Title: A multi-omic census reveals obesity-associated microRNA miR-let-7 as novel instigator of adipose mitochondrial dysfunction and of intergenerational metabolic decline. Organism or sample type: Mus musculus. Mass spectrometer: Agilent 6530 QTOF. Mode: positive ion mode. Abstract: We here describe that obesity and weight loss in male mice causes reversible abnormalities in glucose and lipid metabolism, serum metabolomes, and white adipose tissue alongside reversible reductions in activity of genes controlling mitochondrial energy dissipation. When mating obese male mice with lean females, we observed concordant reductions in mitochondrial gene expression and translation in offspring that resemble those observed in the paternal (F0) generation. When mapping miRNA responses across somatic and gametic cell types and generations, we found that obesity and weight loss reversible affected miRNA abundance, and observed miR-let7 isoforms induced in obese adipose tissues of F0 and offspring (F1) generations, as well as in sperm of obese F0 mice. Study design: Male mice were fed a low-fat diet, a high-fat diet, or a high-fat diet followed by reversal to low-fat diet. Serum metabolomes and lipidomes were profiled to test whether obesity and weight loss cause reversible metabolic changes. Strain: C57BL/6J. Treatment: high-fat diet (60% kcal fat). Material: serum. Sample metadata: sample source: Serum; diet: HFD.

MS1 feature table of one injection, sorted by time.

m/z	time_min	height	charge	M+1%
573.267	5.61	2.1e3	-	-
535.308	5.61	1.0e3	-	-
172.955	5.61	6.9e2	-	-
121.137	5.62	1.3e3	-	-
374.102	5.62	9.1e2	-	-
336.150	5.62	9.0e2	-	-
358.126	5.63	4.2e3	-	-
434.238	5.63	3.6e3	-	-
601.319	5.63	2.6e3	-	-
439.190	5.63	2.6e3	1	29
640.392	5.63	3.1e3	1	42
277.140	5.63	8.0e2	-	-
645.345	5.63	7.7e2	-	-
367.175	5.64	1.8e3	-	-
227.179	5.64	1.2e3	-	-
478.263	5.64	2.3e3	-	-
483.208	5.64	1.3e3	-	-
684.412	5.64	8.4e2	-	-
522.291	5.65	1.3e3	-	-
189.091	5.65	8.1e2	-	-
527.229	5.65	1.0e3	-	-
252.122	5.65	8.4e2	-	-
202.144	5.65	8.3e2	-	-
109.101	5.66	8.5e2	-	-
249.111	5.66	8.4e2	-	-
136.052	5.66	7.4e2	-	-
191.104	5.66	2.8e3	-	-
169.122	5.66	2.2e3	-	-
130.050	5.67	1.2e3	-	-
205.087	5.68	1.0e3	-	-
141.958	5.68	2.7e3	-	-
60.045	5.68	1.3e3	-	-
571.251	5.68	7.9e2	-	-
314.307	5.69	1.3e3	-	-
419.311	5.69	1.0e3	-	-
271.151	5.69	1.2e3	-	-
61.008	5.69	1.1e3	-	-
105.953	5.70	7.5e2	-	-
89.507	5.70	1.9e3	-	-
230.249	5.72	3.0e3	-	-
125.986	5.72	1.4e3	-	-
136.047	5.72	1.0e3	-	-
147.079	5.72	1.1e3	-	-
456.327	5.72	7.5e2	-	-
290.269	5.73	3.7e3	-	-
512.334	5.74	2.9e3	1	29
534.316	5.74	1.8e3	1	31
527.223	5.74	7.9e2	-	-
437.178	5.76	8.9e2	-	-
432.219	5.77	1.1e3	-	-
185.117	5.77	1.0e3	-	-
121.169	5.77	8.0e2	-	-
121.139	5.78	1.6e3	-	-
320.186	5.79	2.7e3	1	26
342.169	5.79	1.0e3	-	-
200.238	5.80	2.2e3	-	-
420.282	5.80	7.6e2	-	-
277.152	5.81	7.5e2	-	-
158.001	5.81	8.5e2	-	-
140.068	5.82	2.3e3	-	-
136.049	5.82	1.0e3	-	-
345.275	5.82	9.2e2	-	-
143.033	5.83	1.3e3	-	-
223.169	5.83	9.0e2	-	-
223.990	5.83	7.4e2	-	-
121.139	5.84	1.7e3	-	-
276.158	5.84	1.5e3	-	-
228.161	5.84	1.3e3	-	-
227.129	5.85	8.5e2	-	-
81.521	5.85	7.8e2	-	-
272.259	5.86	2.3e3	-	-
249.110	5.86	8.5e2	-	-
214.251	5.86	1.8e3	-	-
110.011	5.87	8.2e2	-	-
366.278	5.88	2.2e3	-	-
332.203	5.88	1.0e3	-	-
524.372	5.90	8.8e2	-	-
175.071	5.90	7.7e2	-	-
97.969	5.90	7.5e2	-	-
121.173	5.91	8.5e2	-	-
167.013	5.91	7.5e2	-	-
943.981	5.91	7.0e2	-	-
420.303	5.91	9.6e2	-	-
293.140	5.92	7.2e2	-	-
352.223	5.92	3.0e3	1	32
616.178	5.92	1.6e3	1	44
381.193	5.92	7.7e2	-	-
136.049	5.93	9.6e2	-	-
420.314	5.95	1.1e3	-	-
156.040	5.95	8.6e2	-	-
106.086	5.96	8.4e2	-	-
274.197	5.96	1.5e3	-	-
199.166	5.96	1.2e3	-	-
274.142	5.97	3.2e3	1	25
274.192	5.97	1.4e3	-	-
98.984	5.97	8.8e2	-	-
130.159	5.97	8.8e2	-	-
575.141	5.97	8.3e2	-	-
274.267	5.98	8.7e2	-	-
559.169	5.98	4.2e3	1	32
213.144	5.98	1.7e3	-	-
182.984	5.98	1.7e3	-	-
537.191	5.98	1.0e3	-	-
317.195	5.99	1.7e3	1	19
339.177	5.99	1.7e3	-	-
515.202	5.99	1.6e3	1	28
59.060	5.99	7.1e2	-	-
90.507	5.99	7.1e2	-	-
302.139	6.00	1.5e3	-	-
143.032	6.00	1.3e3	-	-
106.084	6.00	8.1e2	-	-
332.207	6.00	7.7e2	-	-
448.256	6.01	2.4e3	-	-
125.986	6.01	1.0e3	-	-
223.095	6.01	9.5e2	-	-
302.305	6.01	4.1e3	1	26
149.023	6.01	9.8e2	-	-
583.255	6.01	7.0e2	-	-
368.206	6.02	9.8e2	-	-
524.370	6.02	8.6e2	-	-
229.198	6.02	7.6e2	-	-
90.977	6.02	7.2e2	-	-
156.041	6.02	6.9e2	-	-
365.159	6.02	3.2e3	-	-
559.218	6.03	1.5e3	-	-
318.301	6.03	9.9e2	-	-
133.098	6.03	9.4e2	-	-
245.117	6.03	7.6e2	-	-
228.196	6.04	4.1e3	-	-
619.168	6.04	1.6e3	1	39
337.103	6.04	8.6e2	-	-
272.149	6.04	3.6e3	-	-
184.984	6.05	7.0e2	-	-
233.116	6.06	1.1e3	-	-
121.170	6.06	9.9e2	-	-
625.241	6.07	1.3e3	-	-
620.283	6.07	1.1e3	1	46
136.052	6.07	7.7e2	-	-
663.197	6.08	1.6e3	-	-
378.241	6.08	3.4e3	1	34
943.997	6.08	7.9e2	-	-
335.216	6.08	7.6e2	-	-
223.170	6.09	8.1e2	-	-
691.249	6.10	4.0e3	1	37
270.316	6.11	2.8e3	-	-
342.372	6.11	2.4e3	1	23
109.102	6.11	3.4e3	-	-
669.270	6.12	1.4e3	1	38
664.312	6.12	9.4e2	-	-
293.143	6.12	7.2e2	-	-
195.175	6.13	3.0e3	1	14
177.163	6.14	1.5e3	-	-
182.983	6.14	1.5e3	-	-
374.326	6.14	1.3e3	-	-
143.035	6.14	1.0e3	-	-
235.165	6.14	6.9e2	-	-
735.271	6.14	1.6e3	1	42
233.156	6.14	1.4e3	-	-
106.084	6.14	8.5e2	-	-
366.242	6.15	1.4e3	-	-
156.041	6.15	8.1e2	-	-
300.290	6.15	6.9e2	-	-
90.508	6.15	7.2e2	-	-
342.373	6.17	3.2e3	1	26
219.138	6.17	1.1e3	-	-
247.132	6.17	1.5e3	-	-
442.304	6.18	1.1e3	-	-
255.161	6.20	3.3e3	-	-
272.187	6.20	1.7e3	-	-
136.047	6.20	7.1e2	-	-
214.089	6.22	1.1e3	-	-
524.367	6.22	9.9e2	-	-
89.506	6.22	7.9e2	-	-
276.160	6.23	1.4e3	-	-
409.227	6.23	1.4e3	-	-
242.174	6.23	8.5e2	-	-
158.962	6.23	7.4e2	-	-
121.140	6.24	1.7e3	-	-
118.086	6.24	1.5e3	-	-
223.989	6.24	1.0e3	-	-
121.171	6.24	9.7e2	-	-
136.052	6.24	8.4e2	-	-
157.124	6.24	8.4e2	-	-
65.018	6.25	8.6e2	-	-
139.111	6.25	6.9e2	-	-
503.140	6.25	8.3e2	-	-
479.226	6.26	2.4e3	-	-
261.148	6.27	2.7e3	-	-
241.178	6.27	7.6e2	-	-
524.374	6.27	9.2e2	-	-
457.164	6.27	8.0e2	-	-
227.128	6.28	2.7e3	-	-
114.067	6.28	1.5e3	-	-
197.153	6.28	8.6e2	-	-
263.130	6.29	1.5e3	-	-
524.367	6.29	1.0e3	-	-
330.335	6.29	8.3e2	-	-
421.321	6.30	7.9e2	-	-
558.417	6.31	8.3e2	-	-
90.508	6.31	7.5e2	-	-
106.086	6.31	7.3e2	-	-
393.309	6.31	3.8e3	1	30
409.273	6.32	1.4e3	-	-
279.158	6.33	1.8e3	-	-
351.208	6.33	7.5e2	-	-
249.205	6.33	3.0e3	1	19
457.271	6.33	1.2e3	-	-
141.960	6.33	9.1e2	-	-
249.114	6.34	1.1e3	-	-
271.188	6.34	4.2e3	1	19
309.133	6.35	2.8e3	-	-
277.145	6.35	1.7e3	-	-
304.176	6.35	1.2e3	-	-
342.373	6.35	2.5e3	1	35
172.170	6.36	1.1e3	-	-
223.989	6.36	1.0e3	-	-
345.225	6.37	1.9e3	-	-
145.077	6.37	8.2e2	-	-
402.240	6.38	2.6e3	-	-
367.209	6.38	2.4e3	-	-
136.050	6.38	9.9e2	-	-
327.215	6.38	9.4e2	-	-
122.054	6.38	3.1e3	-	-
263.131	6.39	1.9e3	-	-
431.205	6.39	1.3e3	-	-
418.284	6.39	1.2e3	-	-
182.981	6.39	1.1e3	-	-
145.984	6.39	1.0e3	-	-
307.093	6.39	8.7e2	-	-
439.209	6.39	2.0e3	1	34
418.278	6.39	1.1e3	-	-
90.511	6.39	9.2e2	-	-
487.166	6.40	1.6e3	-	-
122.092	6.40	9.1e2	-	-
323.184	6.40	8.0e2	-	-
311.188	6.41	2.6e3	-	-
222.186	6.41	1.3e3	-	-
943.991	6.41	9.0e2	-	-
332.334	6.42	3.5e3	-	-
245.079	6.42	3.0e3	-	-
269.176	6.42	1.6e3	-	-
493.236	6.42	1.3e3	-	-
137.131	6.42	1.3e3	-	-
503.145	6.42	7.8e2	-	-
332.331	6.43	3.6e3	1	25
473.134	6.43	2.7e3	-	-
227.200	6.43	1.6e3	-	-
421.321	6.43	9.8e2	-	-
298.345	6.43	7.2e2	-	-
452.204	6.43	1.2e3	-	-
352.335	6.43	7.5e2	-	-
184.985	6.43	7.5e2	-	-
509.211	6.43	7.2e2	-	-
457.268	6.44	1.6e3	-	-
526.397	6.44	8.5e2	-	-
433.324	6.44	7.3e2	1	45
605.219	6.44	6.9e2	-	-
482.370	6.45	9.2e2	-	-
438.341	6.45	7.9e2	-	-
199.169	6.45	2.3e3	-	-
468.308	6.45	1.7e3	1	34
493.244	6.45	1.0e3	-	-
425.151	6.46	3.1e3	1	34
121.139	6.47	1.7e3	-	-
279.099	6.47	1.2e3	-	-
243.139	6.47	1.0e3	-	-
351.212	6.47	8.9e2	-	-
524.366	6.47	7.6e2	-	-
255.195	6.47	8.0e2	-	-
145.985	6.48	1.3e3	-	-
118.088	6.48	1.2e3	-	-
382.271	6.49	3.0e3	1	30
269.175	6.49	1.0e3	-	-
136.052	6.50	8.5e2	-	-
406.201	6.50	7.3e2	-	-
335.215	6.51	1.0e3	-	-
340.358	6.52	1.3e3	-	-
337.233	6.52	1.0e3	-	-
90.508	6.52	7.0e2	-	-
358.365	6.52	6.9e2	-	-
256.301	6.53	3.0e3	-	-
293.170	6.53	9.5e2	-	-
297.242	6.53	9.3e2	-	-
518.324	6.54	1.2e3	-	-
342.372	6.54	9.5e2	-	-
486.193	6.55	2.4e3	-	-
507.255	6.55	1.2e3	-	-
360.339	6.55	2.7e3	1	23
616.463	6.55	7.4e2	-	-
293.175	6.56	1.4e3	-	-
521.257	6.56	9.3e2	-	-
300.216	6.56	8.5e2	-	-
305.172	6.56	3.2e3	-	-
283.192	6.56	1.3e3	-	-
267.160	6.56	1.0e3	-	-
508.263	6.56	1.0e3	-	-
559.225	6.56	9.9e2	-	-
223.989	6.56	8.5e2	-	-
195.169	6.56	7.4e2	-	-
311.127	6.56	7.3e2	-	-
471.175	6.57	1.8e3	-	-
466.220	6.57	7.7e2	-	-
100.185	6.57	7.1e2	-	-
145.984	6.57	1.7e3	-	-
309.134	6.58	1.0e3	-	-
209.115	6.59	1.2e3	-	-
121.137	6.60	1.6e3	-	-
140.069	6.60	1.4e3	-	-
422.323	6.60	7.7e2	-	-
284.328	6.60	7.6e2	-	-
397.255	6.60	7.1e2	-	-
360.347	6.60	1.3e3	-	-
406.205	6.61	9.9e2	-	-
331.226	6.61	9.4e2	-	-
494.323	6.61	2.0e3	1	30
433.334	6.61	1.9e3	-	-
275.164	6.62	1.2e3	-	-
443.299	6.62	9.2e2	-	-
327.197	6.62	8.2e2	-	-
806.469	6.62	8.4e2	-	-
145.113	6.62	7.5e2	-	-
312.361	6.63	9.8e2	-	-
121.169	6.63	8.9e2	-	-
434.329	6.63	8.0e2	-	-
118.086	6.65	1.0e3	-	-
494.326	6.65	1.3e3	-	-
516.308	6.65	9.4e2	-	-
860.606	6.66	1.3e3	-	-
455.308	6.66	8.2e2	-	-
521.269	6.66	7.9e2	-	-
269.211	6.67	1.0e3	-	-
178.122	6.67	8.0e2	-	-
351.210	6.67	7.4e2	-	-
293.177	6.68	1.1e3	-	-
468.419	6.68	1.3e3	-	-
333.203	6.68	1.1e3	-	-
545.342	6.68	7.7e2	-	-
508.267	6.68	7.5e2	-	-
60.045	6.69	4.0e3	-	-
275.167	6.69	1.4e3	-	-
543.321	6.69	9.1e2	-	-
542.325	6.70	2.7e3	-	-
568.341	6.70	3.1e3	1	42
217.105	6.70	1.3e3	-	-
340.361	6.70	1.0e3	-	-
417.294	6.70	7.9e2	-	-
943.996	6.70	7.0e2	-	-
191.180	6.71	3.9e3	1	16
353.213	6.71	3.3e3	-	-
590.326	6.71	1.3e3	-	-
135.115	6.71	1.3e3	-	-
486.427	6.72	8.0e2	-	-
478.292	6.72	1.7e3	-	-
170.097	6.73	3.1e3	-	-
376.306	6.73	1.9e3	1	19
64.081	6.73	9.6e2	-	-
103.131	6.73	8.9e2	-	-
158.154	6.73	8.7e2	-	-
319.224	6.73	7.4e2	-	-
409.233	6.73	7.0e2	-	-
337.106	6.73	2.6e3	-	-
1034.745	6.73	1.2e3	1	58
293.178	6.73	1.2e3	-	-
406.207	6.73	1.0e3	-	-
397.241	6.73	9.8e2	-	-
482.322	6.73	7.2e2	-	-
381.261	6.74	2.6e3	-	-
393.245	6.75	1.2e3	1	33
145.111	6.75	8.3e2	-	-
323.165	6.75	1.8e3	-	-
331.194	6.75	1.2e3	-	-
281.247	6.75	7.8e2	-	-
388.393	6.75	7.5e2	-	-
459.279	6.75	6.9e2	-	-
566.321	6.76	4.1e3	1	39
308.191	6.76	2.1e3	-	-
285.206	6.76	1.9e3	-	-
147.078	6.76	1.1e3	-	-
335.220	6.76	7.8e2	-	-
319.218	6.76	7.8e2	-	-
910.574	6.76	7.7e2	-	-
481.244	6.76	7.3e2	-	-
864.496	6.76	7.2e2	-	-
399.357	6.76	1.5e3	1	33
302.233	6.77	4.3e3	1	25
355.265	6.77	8.7e2	-	-
455.305	6.77	9.2e2	-	-
487.175	6.77	7.5e2	-	-
281.178	6.78	8.9e2	-	-
610.306	6.78	2.2e3	-	-
363.211	6.78	2.2e3	-	-
337.232	6.78	1.8e3	-	-
523.336	6.78	8.3e2	-	-
363.216	6.79	2.3e3	-	-
558.297	6.79	1.7e3	-	-
140.068	6.79	1.0e3	-	-
358.261	6.79	8.3e2	-	-
274.272	6.79	7.8e2	-	-
382.440	6.79	2.4e3	1	25
395.258	6.80	9.3e2	-	-
